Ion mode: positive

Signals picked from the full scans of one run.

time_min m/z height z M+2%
3.85 115.972 1.3e1 - -
3.85 100.507 1.2e1 - -
3.85 102.020 1.0e1 - -
3.85 201.010 7.1e0 - -
3.85 185.991 6.1e0 - -
3.86 112.020 1.3e1 - -
3.86 100.512 8.2e0 - -
3.86 609.608 8.1e0 - -
3.86 338.553 3.1e1 2 -
3.86 288.203 8.1e0 - -
3.87 1146.315 2.3e1 - -
3.87 1200.227 1.5e1 - -
3.87 169.983 7.1e0 - -
3.89 406.173 3.6e1 - -
3.89 1185.228 1.1e1 - -
3.89 169.058 7.1e0 - -
3.90 186.966 2.6e1 - -
3.90 723.101 1.7e1 - -
3.90 130.008 1.0e1 - -
3.90 172.001 7.1e0 - -
3.91 349.152 1.0e1 - -
3.92 442.142 3.0e1 - -
3.92 130.968 2.6e1 - -
3.92 757.196 2.0e1 - -
3.92 1277.244 1.9e1 - -
3.93 609.150 5.1e1 - -
3.93 450.113 1.9e1 - -
3.93 185.985 1.4e1 - -
3.93 628.160 8.1e0 - -
3.93 517.141 6.1e0 - -
3.95 158.007 2.0e1 - -
3.97 423.167 8.1e0 - -
3.97 130.971 3.5e1 - -
3.97 201.013 1.1e1 - -
3.97 115.961 9.1e0 - -
3.98 291.182 2.6e1 - -
4.00 100.513 6.1e0 - -
4.03 653.319 3.3e1 - -
4.03 155.002 2.4e1 - -
4.03 186.965 2.1e1 - -
4.03 272.120 2.1e1 - -
4.04 667.088 3.2e1 - -
4.04 618.575 2.3e1 - -
4.05 619.073 4.9e1 - -
4.05 1185.230 3.3e1 - -
4.05 659.096 2.1e1 - -
4.06 664.076 4.4e1 - -
4.06 445.119 2.0e1 - -
4.06 597.154 1.8e1 - -
4.08 677.136 3.8e1 - -
4.08 102.092 1.5e1 - -
4.08 293.072 3.2e1 - -
4.08 1408.179 1.9e1 - -
4.08 699.137 1.5e1 - -
4.08 418.046 9.1e0 - -
4.09 481.983 1.9e1 - -
4.10 610.264 1.8e1 - -
4.10 110.017 8.1e0 - -
4.11 471.100 1.4e1 - -
4.11 158.010 1.0e1 - -
4.11 111.518 6.1e0 - -
4.13 100.508 9.1e0 - -
4.14 154.999 3.0e1 - -
4.14 773.186 3.1e1 - -
4.15 619.087 3.6e1 - -
4.15 587.134 3.6e1 - -
4.15 773.201 2.9e1 - -
4.15 592.614 2.4e1 - -
4.15 568.955 2.2e1 - -
4.15 112.012 7.3e0 - -
4.16 1183.214 5.2e1 - -
4.16 592.120 4.9e1 - -
4.16 587.143 3.8e1 - -
4.16 310.041 2.4e1 - -
4.17 664.073 3.4e1 - -
4.17 603.115 1.7e1 - -
4.19 159.977 8.1e0 - -
4.20 128.951 2.8e1 - -
4.21 158.007 1.5e1 - -
4.21 114.973 7.1e0 - -
4.22 656.223 1.3e1 - -
4.22 111.987 1.3e1 - -
4.23 186.964 2.9e1 - -
4.24 581.142 9.1e0 - -
4.24 130.005 7.4e0 - -
4.25 115.965 1.1e1 - -
4.25 100.508 1.0e1 - -
4.26 158.004 1.7e1 - -
4.28 449.105 2.5e1 - -
4.28 648.581 1.5e1 - -
4.28 112.017 9.1e0 - -
4.28 326.057 8.1e0 - -
4.28 117.962 5.1e0 - -
4.29 611.165 3.1e1 - -
4.30 594.151 2.0e1 - -
4.30 636.250 1.0e1 - -
4.30 100.510 9.1e0 - -
4.31 577.163 2.2e1 - -
4.32 142.967 1.1e1 - -
4.34 110.021 1.3e1 - -
